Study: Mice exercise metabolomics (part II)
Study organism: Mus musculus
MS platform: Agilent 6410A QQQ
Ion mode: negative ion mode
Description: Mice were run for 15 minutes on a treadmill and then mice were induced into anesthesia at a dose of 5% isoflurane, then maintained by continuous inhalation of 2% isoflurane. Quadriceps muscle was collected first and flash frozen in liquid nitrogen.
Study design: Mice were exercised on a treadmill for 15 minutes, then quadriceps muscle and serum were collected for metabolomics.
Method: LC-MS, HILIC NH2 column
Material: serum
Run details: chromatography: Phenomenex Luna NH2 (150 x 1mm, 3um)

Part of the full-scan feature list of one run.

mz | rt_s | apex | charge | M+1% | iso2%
274.054 | 566 | 2.5e3 | 1 | 18 | 52
247.042 | 567 | 1.8e4 | - | - | -
312.909 | 567 | 3.2e3 | - | - | -
261.058 | 568 | 5.1e3 | 1 | 16 | -
210.933 | 569 | 5.3e3 | - | - | -
258.923 | 569 | 4.7e3 | - | - | -
248.045 | 570 | 2.9e3 | - | - | -
172.958 | 579 | 4.2e3 | - | - | -
197.809 | 580 | 3.2e3 | - | - | -
248.044 | 589 | 2.4e3 | - | - | -
171.140 | 596 | 2.3e3 | - | - | -
285.101 | 607 | 2.3e3 | - | - | -
274.053 | 623 | 2.6e3 | - | - | -
283.265 | 641 | 2.8e3 | - | - | -
195.812 | 655 | 3.0e3 | - | - | -
59.015 | 676 | 3.0e3 | - | - | -
141.018 | 679 | 8.2e3 | 1 | 7 | -
172.959 | 690 | 5.5e3 | - | - | -
208.936 | 698 | 1.2e4 | - | - | -
288.910 | 699 | 3.1e3 | - | - | -
286.913 | 706 | 5.8e3 | - | - | -
232.926 | 708 | 8.5e3 | - | - | -
134.896 | 712 | 3.2e3 | - | - | -
154.948 | 714 | 2.8e3 | - | - | -
199.806 | 715 | 2.7e3 | - | - | -
160.843 | 715 | 2.3e3 | - | - | -
980.016 | 717 | 7.6e4 | 1 | 21 | -
805.988 | 718 | 1.2e4 | - | - | -
119.035 | 718 | 5.3e3 | - | - | -
162.840 | 718 | 2.3e3 | - | - | -
274.053 | 718 | 2.3e3 | - | - | -
175.048 | 720 | 7.7e3 | 1 | 12 | -
255.238 | 720 | 4.9e3 | - | - | -
134.900 | 721 | 2.9e3 | - | - | -
288.914 | 721 | 2.9e3 | - | - | -
208.940 | 722 | 1.3e4 | - | - | -
261.063 | 722 | 2.4e3 | 1 | 27 | -
283.270 | 723 | 2.6e3 | - | - | -
286.917 | 724 | 5.9e3 | - | - | -
967.002 | 727 | 2.7e3 | - | - | -
